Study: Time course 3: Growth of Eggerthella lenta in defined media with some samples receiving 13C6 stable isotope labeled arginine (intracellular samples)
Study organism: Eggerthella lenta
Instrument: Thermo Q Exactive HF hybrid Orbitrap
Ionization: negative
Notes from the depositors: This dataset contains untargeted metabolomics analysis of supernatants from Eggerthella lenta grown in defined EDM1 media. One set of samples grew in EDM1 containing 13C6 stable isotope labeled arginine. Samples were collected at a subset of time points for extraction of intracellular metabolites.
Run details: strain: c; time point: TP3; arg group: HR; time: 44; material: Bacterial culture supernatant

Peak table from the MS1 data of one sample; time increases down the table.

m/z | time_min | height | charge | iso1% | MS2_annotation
214.8802 | 2.06 | 5.0e6 | 1 | 2 |
239.9039 | 2.06 | 1.7e6 | - | - |
224.9089 | 2.06 | 6.0e5 | - | - |
168.8871 | 2.06 | 5.4e5 | - | - |
207.9187 | 2.06 | 5.3e5 | - | - |
128.0354 | 2.06 | 4.9e5 | - | - |
243.8993 | 2.07 | 4.8e6 | 1 | 1 |
195.9061 | 2.07 | 2.3e6 | 1 | 2 |
248.9219 | 2.07 | 4.8e5 | - | - |
242.8992 | 2.07 | 4.5e5 | - | - |
247.8924 | 2.07 | 2.6e5 | 1 | 11 |
213.9168 | 2.07 | 2.6e5 | - | - |
60.4751 | 2.07 | 2.2e5 | - | - |
241.8991 | 2.08 | 2.5e7 | - | - |
240.9023 | 2.08 | 6.1e5 | - | - |
103.9201 | 2.08 | 3.4e5 | - | - |
60.4761 | 2.08 | 2.2e5 | - | - |
146.9660 | 2.09 | 5.8e5 | - | - |
116.0353 | 2.09 | 3.9e5 | - | - |
212.8848 | 2.09 | 3.2e5 | - | - |
61.9883 | 2.12 | 6.0e6 | - | - |
117.0194 | 2.16 | 5.5e5 | - | - |
91.0038 | 2.19 | 2.8e6 | - | - |
116.0354 | 2.19 | 4.1e5 | - | - |
116.9286 | 2.19 | 2.5e5 | - | - |
171.0122 | 2.23 | 3.4e5 | 1 | 8 |
89.0245 | 2.23 | 3.1e5 | 1 | 3 |
116.0353 | 2.26 | 4.0e5 | - | - |
117.0194 | 2.32 | 5.8e5 | - | - |
128.0354 | 2.32 | 4.9e5 | - | - |
116.9286 | 2.32 | 2.6e5 | - | - |
61.9883 | 2.33 | 3.0e6 | - | - |
105.9895 | 2.33 | 5.1e5 | - | - |
132.8679 | 2.33 | 4.9e5 | - | - |
116.0354 | 2.33 | 4.1e5 | - | - |
111.0200 | 2.34 | 1.2e7 | 1 | 4 |
91.0038 | 2.34 | 2.8e6 | - | - |
112.9857 | 2.34 | 2.0e6 | - | - |
68.9958 | 2.34 | 2.5e5 | - | - |
117.0194 | 2.36 | 5.9e5 | - | - |
61.9883 | 2.44 | 1.8e6 | - | - |
61.9883 | 2.49 | 1.7e6 | - | - |
117.0194 | 2.49 | 5.6e5 | - | - |
61.9883 | 2.52 | 1.7e6 | - | - |
116.0354 | 2.52 | 4.1e5 | - | - |
128.0354 | 2.53 | 4.9e5 | - | - |
61.9883 | 2.57 | 1.7e6 | - | - |
111.0201 | 2.57 | 3.2e5 | - | - |
131.0350 | 2.57 | 2.3e5 | - | - |
61.9883 | 2.59 | 1.8e6 | - | - |
91.0038 | 2.62 | 2.5e6 | - | - |
61.9883 | 2.65 | 2.0e6 | - | - |
131.0350 | 2.67 | 4.6e5 | 1 | 4 | C5H7O4-
68.9958 | 2.67 | 2.7e5 | - | - |
116.9286 | 2.68 | 2.4e5 | - | - |
61.9883 | 2.69 | 2.5e6 | - | - |
112.9857 | 2.69 | 2.3e6 | - | - |
116.0354 | 2.69 | 4.2e5 | - | - |
128.0356 | 2.70 | 3.5e5 | - | - |
68.9958 | 2.70 | 2.9e5 | - | - |
135.0107 | 2.75 | 3.3e5 | - | - |
128.0356 | 2.78 | 3.0e5 | - | - |
91.0038 | 2.80 | 2.6e6 | - | - |
61.9884 | 2.80 | 1.9e6 | - | - |
105.0173 | 2.80 | 4.3e5 | - | - |
205.0141 | 2.80 | 3.8e5 | 1 | 3 |
89.0053 | 2.80 | 3.3e5 | - | - |
204.0177 | 2.80 | 2.9e5 | 1 | 3 |
133.0122 | 2.80 | 2.5e5 | - | - |
117.0194 | 2.81 | 5.8e5 | - | - |
135.0107 | 2.81 | 4.3e5 | 1 | 3 |
116.0354 | 2.81 | 4.1e5 | - | - |
104.0209 | 2.81 | 2.1e5 | - | - |
91.0038 | 2.89 | 2.1e6 | - | - |
61.9883 | 2.89 | 1.9e6 | - | - |
61.9882 | 2.90 | 1.5e6 | - | - |
117.0194 | 2.92 | 5.3e5 | - | - |
116.0354 | 2.92 | 4.0e5 | - | - |
61.9883 | 2.95 | 1.9e6 | - | - |
61.9883 | 3.02 | 1.9e6 | - | - |
117.0194 | 3.02 | 5.7e5 | - | - |
128.0354 | 3.02 | 4.7e5 | - | - |
116.0354 | 3.02 | 4.3e5 | - | - |
61.9883 | 3.08 | 1.9e6 | - | - |
61.9883 | 3.14 | 1.8e6 | - | - |
117.0194 | 3.14 | 5.9e5 | - | - |
61.9884 | 3.17 | 1.7e6 | - | - |
128.0354 | 3.19 | 5.2e5 | - | - |
117.0194 | 3.24 | 5.6e5 | - | - |
91.0038 | 3.26 | 2.5e6 | - | - |
61.9883 | 3.26 | 1.8e6 | - | - |
116.0355 | 3.26 | 4.3e5 | - | - | C4H6NO3-
116.9286 | 3.27 | 2.2e5 | - | - |
112.9857 | 3.34 | 1.8e6 | - | - |
117.0194 | 3.34 | 5.3e5 | - | - |
116.0354 | 3.34 | 3.6e5 | - | - | C4H6NO3-
181.0719 | 3.36 | 3.7e5 | 1 | 6 |
61.9883 | 3.39 | 1.8e6 | - | - |
61.9883 | 3.43 | 1.7e6 | - | - |
137.0357 | 3.45 | 6.9e5 | 1 | 6 | C6H5N2O2-
91.0038 | 3.46 | 2.6e6 | - | - |
116.0354 | 3.46 | 3.7e5 | - | - |
117.0194 | 3.48 | 5.5e5 | - | - |
116.9286 | 3.48 | 2.2e5 | - | - |
61.9883 | 3.53 | 1.8e6 | - | - |
116.0354 | 3.53 | 3.5e5 | - | - |
116.9286 | 3.57 | 2.3e5 | - | - |
91.0038 | 3.63 | 2.5e6 | - | - |
61.9884 | 3.67 | 1.5e6 | - | - |
116.9286 | 3.67 | 2.2e5 | - | - |
128.0356 | 3.68 | 4.5e5 | - | - |
118.0227 | 3.73 | 2.4e5 | - | - |
117.0194 | 3.77 | 7.0e6 | 1 | 4 |
91.0038 | 3.77 | 2.8e6 | - | - |
61.9883 | 3.77 | 1.8e6 | - | - |
187.8612 | 3.77 | 1.4e6 | - | - |
189.8582 | 3.77 | 8.7e5 | - | - |
255.8224 | 3.77 | 2.4e5 | - | - |
257.8194 | 3.77 | 2.3e5 | - | - |
73.0295 | 3.77 | 2.2e5 | - | - |
128.0354 | 3.78 | 4.5e5 | - | - |
61.9883 | 3.86 | 1.6e6 | - | - |
61.9883 | 3.88 | 1.5e6 | - | - |
91.0038 | 3.89 | 2.8e6 | - | - |
61.9883 | 3.89 | 1.8e6 | - | - |
105.9895 | 3.89 | 7.1e5 | - | - |
128.0354 | 3.89 | 4.4e5 | - | - |
116.0354 | 3.89 | 3.8e5 | - | - | C4H6NO3-
61.9883 | 3.95 | 1.6e6 | - | - |
162.8392 | 3.95 | 2.6e5 | - | - |
115.9208 | 3.96 | 3.2e5 | - | - |
89.0245 | 3.98 | 1.9e6 | 1 | 4 |
112.9857 | 4.04 | 2.7e6 | 1 | 2 |
89.0246 | 4.04 | 1.9e6 | - | - |
128.0354 | 4.04 | 5.1e5 | - | - |
160.8421 | 4.04 | 2.7e5 | - | - |
140.9863 | 4.04 | 2.1e5 | - | - |
61.9883 | 4.06 | 1.6e6 | - | - |
68.9958 | 4.07 | 3.4e5 | - | - |
68.9958 | 4.12 | 3.3e5 | - | - |
80.9169 | 4.14 | 2.5e6 | - | - |
78.9189 | 4.14 | 1.6e6 | - | - |
61.9883 | 4.14 | 1.4e6 | - | - |
91.0038 | 4.18 | 2.8e6 | - | - |
287.7056 | 4.21 | 2.6e5 | - | - |
375.6052 | 4.22 | 1.2e6 | 1 | 2 |
373.6074 | 4.22 | 8.8e5 | 1 | 2 |
331.6555 | 4.22 | 8.4e5 | 1 | 3 |
329.6577 | 4.22 | 7.4e5 | 1 | 3 |
292.6910 | 4.22 | 6.4e5 | 1 | 4 |
389.6691 | 4.22 | 5.2e5 | 1 | 8 |
345.7193 | 4.22 | 4.4e5 | 1 | 8 |
327.6599 | 4.22 | 2.7e5 | - | - |
371.6095 | 4.22 | 2.5e5 | - | - |
343.7216 | 4.22 | 2.1e5 | 1 | 7 |
80.9169 | 4.23 | 2.6e6 | - | - |
78.9190 | 4.23 | 2.3e6 | - | - |
294.6888 | 4.23 | 1.9e6 | 1 | 3 |
298.6846 | 4.23 | 6.0e5 | 1 | 4 |
248.7412 | 4.24 | 5.0e5 | - | - |
277.7582 | 4.25 | 2.3e6 | 1 | 3 |
61.9883 | 4.25 | 1.3e6 | - | - |
275.7603 | 4.25 | 1.2e6 | 1 | 3 |
250.7391 | 4.25 | 1.0e6 | 1 | 3 |
235.9263 | 4.25 | 5.6e5 | 1 | 5 |
128.0354 | 4.25 | 5.3e5 | - | - |
285.7079 | 4.25 | 3.1e5 | - | - |
222.7650 | 4.26 | 6.3e5 | - | - |
329.1908 | 4.26 | 5.3e5 | 1 | 19 |
224.7630 | 4.26 | 4.5e5 | - | - |
220.7670 | 4.26 | 2.4e5 | - | - |
233.8084 | 4.28 | 1.3e6 | 1 | 3 |
231.8107 | 4.28 | 1.0e6 | 1 | 3 |
258.8297 | 4.28 | 7.1e5 | 1 | 5 |
206.7892 | 4.29 | 3.2e5 | - | - |
61.9883 | 4.30 | 1.8e6 | - | - |
178.8153 | 4.35 | 2.8e5 | - | - |
117.0194 | 4.38 | 5.8e5 | - | - |
61.9883 | 4.43 | 1.8e6 | - | - |
61.9883 | 4.50 | 1.7e6 | - | - |
61.9883 | 4.57 | 2.0e6 | - | - |
128.0354 | 4.57 | 5.5e5 | - | - |
214.8802 | 4.59 | 2.8e6 | - | - |
216.8771 | 4.59 | 8.3e5 | - | - |
105.9895 | 4.59 | 7.9e5 | - | - |
116.0354 | 4.59 | 4.3e5 | - | - | C4H6NO3-
168.8871 | 4.59 | 2.9e5 | - | - |
102.9489 | 4.59 | 2.4e5 | - | - |
241.8992 | 4.65 | 1.9e6 | - | - |
243.8994 | 4.65 | 4.9e5 | - | - |
91.0038 | 4.66 | 2.8e6 | - | - |
61.9884 | 4.66 | 2.0e6 | - | - |
61.9883 | 4.69 | 2.0e6 | - | - |
91.0038 | 4.70 | 2.6e6 | - | - |
117.0194 | 4.71 | 4.1e5 | - | - |
116.0354 | 4.78 | 4.8e5 | - | - |
61.9883 | 4.80 | 2.0e6 | - | - |
117.0194 | 4.81 | 6.3e5 | - | - |
224.9090 | 4.81 | 3.9e5 | - | - |
61.9883 | 4.84 | 2.1e6 | - | - |
